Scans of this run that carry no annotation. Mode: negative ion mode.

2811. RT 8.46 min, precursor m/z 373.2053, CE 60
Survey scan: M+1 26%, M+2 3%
79.9559 = 999
231.7549 = 54
187.1514 = 52
369.3623 = 48
192.8176 = 48
80.0307 = 47
87.0601 = 43
63.9383 = 39

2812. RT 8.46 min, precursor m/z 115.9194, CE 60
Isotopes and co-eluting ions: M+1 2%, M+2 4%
99.9243 = 999
115.9194 = 89

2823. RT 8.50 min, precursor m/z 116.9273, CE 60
99.9243 = 999
116.9271 = 119
100.9245 = 113

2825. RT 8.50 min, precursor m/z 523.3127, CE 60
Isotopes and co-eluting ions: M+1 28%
78.9575 = 999
73.0277 = 351
96.9582 = 173
58.9377 = 156

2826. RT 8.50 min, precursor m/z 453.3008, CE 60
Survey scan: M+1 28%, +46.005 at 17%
196.8008 = 999
353.9852 = 994
203.9501 = 910
52.0200 = 661

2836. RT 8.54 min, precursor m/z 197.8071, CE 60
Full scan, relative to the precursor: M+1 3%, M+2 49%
162.8381 = 999
61.9869 = 372
160.8412 = 251
196.0417 = 57

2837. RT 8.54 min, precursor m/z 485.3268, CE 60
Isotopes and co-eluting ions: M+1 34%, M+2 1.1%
92.3426 = 999
378.4324 = 678
84.3337 = 672
71.7072 = 669
59.8189 = 610
399.5358 = 595
97.8003 = 584
106.8754 = 566
106.1001 = 565
74.8310 = 508

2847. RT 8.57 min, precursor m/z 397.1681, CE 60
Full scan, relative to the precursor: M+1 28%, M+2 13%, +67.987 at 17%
99.9245 = 999
116.9271 = 809
327.7492 = 119
119.8512 = 112
235.9443 = 111
82.9602 = 107
384.3376 = 104

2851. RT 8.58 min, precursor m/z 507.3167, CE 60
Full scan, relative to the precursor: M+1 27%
92.3441 = 999
92.3386 = 241
270.4552 = 227
417.7607 = 224
52.8363 = 223
189.4621 = 211
75.0959 = 202
74.9268 = 180
74.5823 = 180
52.5322 = 169

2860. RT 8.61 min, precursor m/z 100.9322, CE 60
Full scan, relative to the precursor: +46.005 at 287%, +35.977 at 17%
99.9243 = 999
100.9244 = 95
100.9321 = 68
100.9595 = 52

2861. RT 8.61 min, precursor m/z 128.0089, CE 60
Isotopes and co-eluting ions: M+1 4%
92.3411 = 999
55.4312 = 873
66.8464 = 834
57.5184 = 783
77.9061 = 715
80.5187 = 687
69.1782 = 684
57.1632 = 629
51.3432 = 613
59.0950 = 584

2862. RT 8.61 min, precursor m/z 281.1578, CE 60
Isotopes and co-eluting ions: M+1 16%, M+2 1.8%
180.1350 = 999
256.0448 = 822
76.0684 = 759
62.0373 = 744

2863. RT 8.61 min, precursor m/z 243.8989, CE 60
61.9869 = 999

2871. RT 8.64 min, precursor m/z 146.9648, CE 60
61.9869 = 999
87.9239 = 79
58.9575 = 35

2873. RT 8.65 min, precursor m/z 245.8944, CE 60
61.9869 = 999

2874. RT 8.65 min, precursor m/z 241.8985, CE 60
103.9188 = 999
61.9868 = 143
69.8907 = 70
98.0370 = 63

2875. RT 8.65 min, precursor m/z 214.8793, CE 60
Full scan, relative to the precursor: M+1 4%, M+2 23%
144.0080 = 999
122.8929 = 629
61.9868 = 616
99.9241 = 221

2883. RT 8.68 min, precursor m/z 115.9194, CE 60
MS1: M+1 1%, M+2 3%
99.9243 = 999
115.9193 = 96
100.9244 = 34

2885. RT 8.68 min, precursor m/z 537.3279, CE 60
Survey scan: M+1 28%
96.9580 = 999
521.0873 = 828
263.0624 = 749
61.9871 = 731
83.0067 = 656
63.0157 = 601

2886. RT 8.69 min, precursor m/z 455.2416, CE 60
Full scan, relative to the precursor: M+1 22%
78.9574 = 999
62.4022 = 184
169.1964 = 179
283.4118 = 170
110.4864 = 161
182.5985 = 160
117.6243 = 152
72.8632 = 148
96.5023 = 148
69.2361 = 144

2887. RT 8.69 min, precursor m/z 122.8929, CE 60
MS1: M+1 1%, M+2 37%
71.6951 = 999
113.0663 = 901
68.1657 = 874
67.0883 = 776
69.5414 = 665

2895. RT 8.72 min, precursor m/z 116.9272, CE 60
99.9243 = 999
116.9272 = 134
100.9244 = 124

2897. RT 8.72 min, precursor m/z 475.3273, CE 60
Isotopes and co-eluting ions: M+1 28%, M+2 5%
92.3442 = 999
138.7976 = 961
132.7581 = 855
308.4464 = 848
95.6037 = 816
399.7711 = 795
202.8269 = 772
142.4536 = 747
80.4510 = 742
73.5635 = 670

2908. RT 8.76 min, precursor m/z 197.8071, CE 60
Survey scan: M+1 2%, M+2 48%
162.8378 = 999
61.9869 = 678
160.8406 = 383
69.0463 = 78
161.1509 = 72
58.0846 = 67

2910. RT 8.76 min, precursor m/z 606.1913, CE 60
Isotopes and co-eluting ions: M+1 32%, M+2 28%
127.8687 = 999
125.8718 = 673
159.8588 = 284
157.8615 = 256
61.9868 = 188
353.9622 = 187
575.6689 = 180
521.0403 = 178
280.8103 = 157
259.1693 = 151

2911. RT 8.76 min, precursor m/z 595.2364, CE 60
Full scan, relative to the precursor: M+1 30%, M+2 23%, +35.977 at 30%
92.3415 = 999
122.8929 = 243
248.7558 = 171
137.9707 = 169
179.7756 = 168
177.4206 = 161
197.3813 = 149
69.4733 = 143
67.2993 = 142
77.4154 = 137

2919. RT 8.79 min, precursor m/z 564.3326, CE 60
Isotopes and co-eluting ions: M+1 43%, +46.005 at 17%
144.0442 = 999
116.0491 = 724
521.0229 = 516
345.1002 = 457
253.7705 = 447
200.7638 = 391

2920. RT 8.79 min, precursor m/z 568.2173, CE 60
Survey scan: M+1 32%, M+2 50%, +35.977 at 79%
125.8721 = 999
157.8619 = 377
122.0757 = 97
53.9701 = 90
52.9926 = 88
84.9902 = 85
61.9871 = 81
67.0637 = 77
57.0429 = 69

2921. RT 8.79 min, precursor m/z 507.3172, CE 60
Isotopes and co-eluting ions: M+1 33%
384.8656 = 999
205.9092 = 927
390.6747 = 848
96.0240 = 811

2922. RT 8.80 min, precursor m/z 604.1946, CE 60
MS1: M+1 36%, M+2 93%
125.8719 = 999
157.8615 = 384
61.9868 = 253
422.3593 = 112
360.2457 = 97
77.9930 = 96
68.0329 = 95

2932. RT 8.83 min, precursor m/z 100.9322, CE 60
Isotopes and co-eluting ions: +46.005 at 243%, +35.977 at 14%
100.9319 = 999
65.0518 = 103

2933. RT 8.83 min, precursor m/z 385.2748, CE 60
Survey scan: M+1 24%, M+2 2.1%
190.9867 = 999
120.8401 = 973
135.0444 = 970
106.0124 = 943

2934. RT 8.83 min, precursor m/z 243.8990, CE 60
61.9869 = 999

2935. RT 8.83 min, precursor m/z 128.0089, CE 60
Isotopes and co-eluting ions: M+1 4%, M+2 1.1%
113.0378 = 999
77.5810 = 969
73.8921 = 946
103.6218 = 890
52.3523 = 876
64.0072 = 848
56.7531 = 785

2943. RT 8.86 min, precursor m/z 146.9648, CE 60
61.9869 = 999
87.9238 = 71
58.9575 = 32

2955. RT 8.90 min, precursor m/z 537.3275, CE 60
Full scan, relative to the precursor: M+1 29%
61.9868 = 999
79.9556 = 793
96.9590 = 783
445.9110 = 779
271.2625 = 767
418.2643 = 743
160.8413 = 702
272.2212 = 685

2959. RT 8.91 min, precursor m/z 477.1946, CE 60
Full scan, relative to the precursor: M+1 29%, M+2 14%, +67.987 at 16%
99.9244 = 999
116.9272 = 689
78.9577 = 239
245.1957 = 128
233.1609 = 121

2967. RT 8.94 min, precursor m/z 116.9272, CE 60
99.9243 = 999
116.9270 = 132
100.9244 = 130

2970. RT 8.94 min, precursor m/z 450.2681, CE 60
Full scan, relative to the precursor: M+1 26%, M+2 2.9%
78.9574 = 999
63.9609 = 984
99.9847 = 469
316.2224 = 281
332.3441 = 261
276.3134 = 261

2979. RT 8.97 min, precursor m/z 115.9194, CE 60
99.9243 = 999
115.9192 = 98
100.9244 = 38

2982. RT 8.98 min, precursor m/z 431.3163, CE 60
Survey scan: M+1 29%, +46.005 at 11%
92.3427 = 999
98.7761 = 176
166.8119 = 176
302.3966 = 165
52.2134 = 143

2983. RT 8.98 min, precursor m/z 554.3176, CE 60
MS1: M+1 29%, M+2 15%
61.9869 = 999
335.0098 = 55
253.2449 = 47
53.0421 = 33

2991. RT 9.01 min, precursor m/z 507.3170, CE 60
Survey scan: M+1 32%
92.3410 = 999
300.4900 = 865
97.8847 = 854
75.8782 = 814
84.1940 = 813
99.9243 = 796
77.4556 = 759
75.4109 = 757
53.7551 = 735
55.5997 = 729

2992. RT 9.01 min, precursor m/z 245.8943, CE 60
61.9869 = 999

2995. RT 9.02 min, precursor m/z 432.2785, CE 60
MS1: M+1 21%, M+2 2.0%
92.3425 = 999
199.3866 = 252
137.9871 = 248
233.0303 = 218
63.5066 = 171

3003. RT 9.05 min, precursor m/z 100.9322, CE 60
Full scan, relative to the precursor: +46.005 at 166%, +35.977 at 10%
99.9243 = 999
100.9244 = 94
100.9321 = 50
100.9594 = 40

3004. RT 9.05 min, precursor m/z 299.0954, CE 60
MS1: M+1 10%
99.9244 = 999
116.9271 = 958
115.9193 = 109
75.9566 = 49
103.9730 = 47
117.9275 = 45

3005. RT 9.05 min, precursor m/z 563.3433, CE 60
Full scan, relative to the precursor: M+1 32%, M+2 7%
92.3432 = 999
111.3724 = 513
179.0790 = 454
55.3294 = 424

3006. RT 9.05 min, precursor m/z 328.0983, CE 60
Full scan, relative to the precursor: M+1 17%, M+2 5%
99.9244 = 999
92.3426 = 72
165.3636 = 71
138.8400 = 65
249.4263 = 60
212.3107 = 56
56.5270 = 54
100.9247 = 53
130.6450 = 53
53.7585 = 48

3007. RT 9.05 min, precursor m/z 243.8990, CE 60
61.9869 = 999

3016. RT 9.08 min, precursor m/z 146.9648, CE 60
61.9869 = 999
87.9238 = 38

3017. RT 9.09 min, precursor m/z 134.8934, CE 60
99.9243 = 999
134.8933 = 389
100.9244 = 137

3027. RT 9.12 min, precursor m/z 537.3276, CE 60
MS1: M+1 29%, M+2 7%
248.7518 = 999
407.4075 = 943
75.8817 = 919
350.0893 = 879
56.9448 = 823
139.0711 = 783

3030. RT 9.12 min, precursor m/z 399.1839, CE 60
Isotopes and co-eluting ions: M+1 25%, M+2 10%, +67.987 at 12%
99.9242 = 999
116.9272 = 843
115.9192 = 235
177.9693 = 63
353.9569 = 61
100.9244 = 58
253.2509 = 57
330.9071 = 52
93.0871 = 49
64.9322 = 46

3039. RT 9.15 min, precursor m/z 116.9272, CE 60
99.9243 = 999
116.9271 = 126
100.9244 = 108

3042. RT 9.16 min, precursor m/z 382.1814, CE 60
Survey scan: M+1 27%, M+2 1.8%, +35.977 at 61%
99.9243 = 999
106.0507 = 133
179.9987 = 107
69.0695 = 102

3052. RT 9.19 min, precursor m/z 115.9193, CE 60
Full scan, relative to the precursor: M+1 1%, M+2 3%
99.9244 = 999
115.9193 = 100
100.9245 = 35

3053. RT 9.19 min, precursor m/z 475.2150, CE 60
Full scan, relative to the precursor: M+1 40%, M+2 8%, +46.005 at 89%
116.9271 = 999
99.9243 = 904
115.9193 = 159
78.9575 = 138
100.9319 = 36
220.9100 = 31
201.7955 = 31
304.7554 = 30

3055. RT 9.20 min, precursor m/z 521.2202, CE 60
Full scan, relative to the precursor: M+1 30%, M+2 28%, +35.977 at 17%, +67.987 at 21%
394.4711 = 999
99.9244 = 871
444.9846 = 838
78.9577 = 824

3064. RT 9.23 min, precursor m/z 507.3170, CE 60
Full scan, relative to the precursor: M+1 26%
92.3435 = 999
116.1358 = 504
120.1203 = 486
65.3985 = 480
63.9005 = 439
60.7654 = 427
68.5188 = 413

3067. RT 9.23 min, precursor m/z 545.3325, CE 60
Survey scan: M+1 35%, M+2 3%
92.3395 = 999
237.9760 = 556
443.5608 = 523
88.4281 = 420
66.4417 = 406
74.3678 = 394
58.7870 = 374
57.4034 = 359

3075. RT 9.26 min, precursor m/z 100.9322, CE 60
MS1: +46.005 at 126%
99.9243 = 999
100.9245 = 91
100.9321 = 63
100.9595 = 23

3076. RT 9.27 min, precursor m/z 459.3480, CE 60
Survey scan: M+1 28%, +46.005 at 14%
287.0549 = 999
207.0679 = 951
304.7961 = 900
198.2025 = 893
247.9458 = 891
358.7638 = 847
93.9894 = 776
118.8434 = 766

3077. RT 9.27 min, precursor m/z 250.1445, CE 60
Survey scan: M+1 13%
92.3445 = 999
234.1124 = 775
92.3392 = 411
131.1731 = 397
109.7519 = 379
95.6632 = 356
142.7481 = 348
92.7118 = 330
53.6492 = 316
54.8832 = 285

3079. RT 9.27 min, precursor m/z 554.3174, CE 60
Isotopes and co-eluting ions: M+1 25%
61.9869 = 999
383.0150 = 57
285.7570 = 49
117.8810 = 45
249.7566 = 44
222.2455 = 39
80.0508 = 39
105.9596 = 39
179.7831 = 38
102.0847 = 33

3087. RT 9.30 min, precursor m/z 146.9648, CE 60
61.9869 = 999
87.9237 = 42

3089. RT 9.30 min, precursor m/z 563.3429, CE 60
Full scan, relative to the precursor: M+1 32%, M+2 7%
92.3445 = 999
61.9869 = 432
294.4971 = 375
83.0502 = 284
168.2986 = 274
92.4445 = 272
66.2187 = 265
198.0212 = 265
173.3761 = 263
53.0880 = 239

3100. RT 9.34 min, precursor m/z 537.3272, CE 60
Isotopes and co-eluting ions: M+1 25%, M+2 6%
95.9507 = 999
79.9559 = 981
96.9586 = 280
537.3241 = 256
196.9458 = 220
254.1736 = 207
74.8728 = 205
208.8646 = 205
281.8847 = 198
86.8647 = 193

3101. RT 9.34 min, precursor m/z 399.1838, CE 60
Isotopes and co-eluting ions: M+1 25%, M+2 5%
116.9271 = 999
99.9243 = 998
115.9193 = 210
100.9322 = 68
117.9274 = 67
100.9244 = 44

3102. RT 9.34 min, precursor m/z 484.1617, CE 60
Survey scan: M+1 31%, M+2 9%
99.9243 = 999
116.9272 = 999
115.9194 = 361
61.9868 = 192
474.5478 = 50
100.9240 = 50
293.3679 = 41
100.9565 = 32

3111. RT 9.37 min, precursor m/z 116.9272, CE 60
99.9243 = 999
100.9244 = 121
116.9271 = 117

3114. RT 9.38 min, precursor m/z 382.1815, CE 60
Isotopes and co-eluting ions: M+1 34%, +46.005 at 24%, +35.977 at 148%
99.9245 = 999
338.6974 = 45
247.0938 = 44
208.9764 = 41
55.0692 = 41

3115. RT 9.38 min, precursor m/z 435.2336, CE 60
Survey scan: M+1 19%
99.9243 = 999
116.9275 = 767
432.4627 = 612
70.9099 = 543

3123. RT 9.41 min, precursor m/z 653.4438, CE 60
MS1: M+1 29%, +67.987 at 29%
387.3473 = 999
521.1308 = 952
627.2252 = 934
248.8629 = 909
354.2378 = 904
458.7466 = 866
73.8963 = 720

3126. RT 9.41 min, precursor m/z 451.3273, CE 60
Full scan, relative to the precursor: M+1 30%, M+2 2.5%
61.9867 = 999
92.3411 = 753
148.7139 = 192
72.9689 = 189
52.1268 = 189
53.3533 = 183
64.7286 = 180

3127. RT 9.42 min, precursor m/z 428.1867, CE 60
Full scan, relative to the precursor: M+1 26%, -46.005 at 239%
99.9244 = 999
111.1132 = 126
228.7347 = 123
274.8728 = 121
184.9586 = 114

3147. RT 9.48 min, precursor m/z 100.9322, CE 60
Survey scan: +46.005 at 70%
99.9243 = 999
100.9245 = 102
100.9320 = 53
100.9596 = 22

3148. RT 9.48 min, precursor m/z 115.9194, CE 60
99.9243 = 999
115.9194 = 122
100.9244 = 47

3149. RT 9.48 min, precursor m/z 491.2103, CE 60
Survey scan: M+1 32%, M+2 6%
99.9244 = 999
116.9269 = 705
115.9194 = 129
422.7794 = 89
123.8343 = 88
381.0293 = 82

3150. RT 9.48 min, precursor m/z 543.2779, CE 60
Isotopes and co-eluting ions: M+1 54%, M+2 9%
115.9193 = 999
99.9241 = 465
100.9324 = 114
210.0369 = 67
210.0561 = 65
504.4466 = 60
57.9156 = 50

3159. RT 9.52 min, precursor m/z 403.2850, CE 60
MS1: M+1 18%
92.3413 = 999
78.5074 = 269
112.5982 = 252
92.3464 = 237
115.8531 = 223
77.5164 = 205
69.9400 = 199
106.3306 = 193
56.5037 = 183
54.8721 = 183

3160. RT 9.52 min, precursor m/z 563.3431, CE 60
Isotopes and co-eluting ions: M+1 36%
326.7370 = 999
509.7215 = 866
309.3462 = 798
61.9867 = 763
209.0683 = 744
79.9230 = 738
50.9229 = 661

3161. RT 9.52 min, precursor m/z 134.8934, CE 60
99.9243 = 999
134.8933 = 432
100.9244 = 113

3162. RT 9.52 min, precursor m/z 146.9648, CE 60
61.9869 = 999

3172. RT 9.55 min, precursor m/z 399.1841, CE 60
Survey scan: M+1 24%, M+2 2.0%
116.9271 = 999
99.9243 = 899
346.4247 = 214
115.9190 = 181
363.0648 = 175
127.0895 = 152

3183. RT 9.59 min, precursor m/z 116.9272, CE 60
99.9243 = 999
100.9244 = 141
116.9271 = 125

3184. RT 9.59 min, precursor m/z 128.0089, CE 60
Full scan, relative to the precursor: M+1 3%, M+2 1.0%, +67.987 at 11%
92.3428 = 999
57.0407 = 172
103.3285 = 167
76.1136 = 164
83.3231 = 159
96.5116 = 154
63.4002 = 134

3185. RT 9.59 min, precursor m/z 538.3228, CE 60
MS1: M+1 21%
61.9869 = 999
521.0919 = 37

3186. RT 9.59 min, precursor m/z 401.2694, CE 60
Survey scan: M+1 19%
149.0595 = 999
396.3383 = 818
61.9869 = 778
351.9557 = 749
241.8124 = 723
121.0641 = 717
133.9638 = 712
229.2209 = 663
78.0577 = 627
66.9718 = 611

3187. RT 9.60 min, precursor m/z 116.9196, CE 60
99.9243 = 999
100.9244 = 138

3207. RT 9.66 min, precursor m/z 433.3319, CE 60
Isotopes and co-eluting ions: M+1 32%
92.3426 = 999
311.3039 = 257
71.1406 = 239
92.4525 = 232
80.3679 = 223
51.0032 = 219
66.4400 = 216
85.4227 = 215
159.4858 = 198

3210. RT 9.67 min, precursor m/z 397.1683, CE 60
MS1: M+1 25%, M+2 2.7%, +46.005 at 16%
99.9244 = 999
116.9271 = 924
115.9193 = 172
100.9316 = 40

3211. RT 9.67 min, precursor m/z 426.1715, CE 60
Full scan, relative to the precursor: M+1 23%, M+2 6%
99.9244 = 999
335.1332 = 94
116.9267 = 84
193.1346 = 81
198.1610 = 81
54.9401 = 79

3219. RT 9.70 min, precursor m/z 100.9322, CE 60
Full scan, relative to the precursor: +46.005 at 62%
99.9243 = 999
100.9245 = 90
100.9321 = 52
100.9595 = 22

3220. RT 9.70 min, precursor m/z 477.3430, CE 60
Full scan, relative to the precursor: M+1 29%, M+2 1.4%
96.9585 = 999
122.0160 = 600
147.1719 = 561
321.6808 = 515
59.0121 = 493
90.9056 = 452

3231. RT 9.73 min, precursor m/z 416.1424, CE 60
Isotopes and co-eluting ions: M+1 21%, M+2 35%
99.9242 = 999
118.8981 = 549
377.2081 = 443
70.0662 = 340

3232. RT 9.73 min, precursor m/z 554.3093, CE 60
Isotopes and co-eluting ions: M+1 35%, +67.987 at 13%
61.9868 = 999
339.1011 = 199
361.9825 = 193
214.9170 = 190

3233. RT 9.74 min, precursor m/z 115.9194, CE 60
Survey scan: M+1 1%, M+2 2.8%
99.9243 = 999
115.9193 = 139
100.9245 = 53

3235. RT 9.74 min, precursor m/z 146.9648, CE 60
61.9869 = 999

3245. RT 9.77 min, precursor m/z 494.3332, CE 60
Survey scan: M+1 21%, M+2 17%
61.9869 = 999
78.9577 = 57
75.1102 = 46
77.9994 = 45
75.0753 = 43
52.0018 = 41

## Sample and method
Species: Rattus norvegicus
Mass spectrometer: Thermo Q Exactive Orbitrap
This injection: time: 2 weeks; dose: 100 mg/kg body weight; health: CCl4-induced liver fibrosis; material: feces; concentration: 100 mg/kg (body weight); treatment: 40% CCl4 + corn oil(Two times each week)
Dataset: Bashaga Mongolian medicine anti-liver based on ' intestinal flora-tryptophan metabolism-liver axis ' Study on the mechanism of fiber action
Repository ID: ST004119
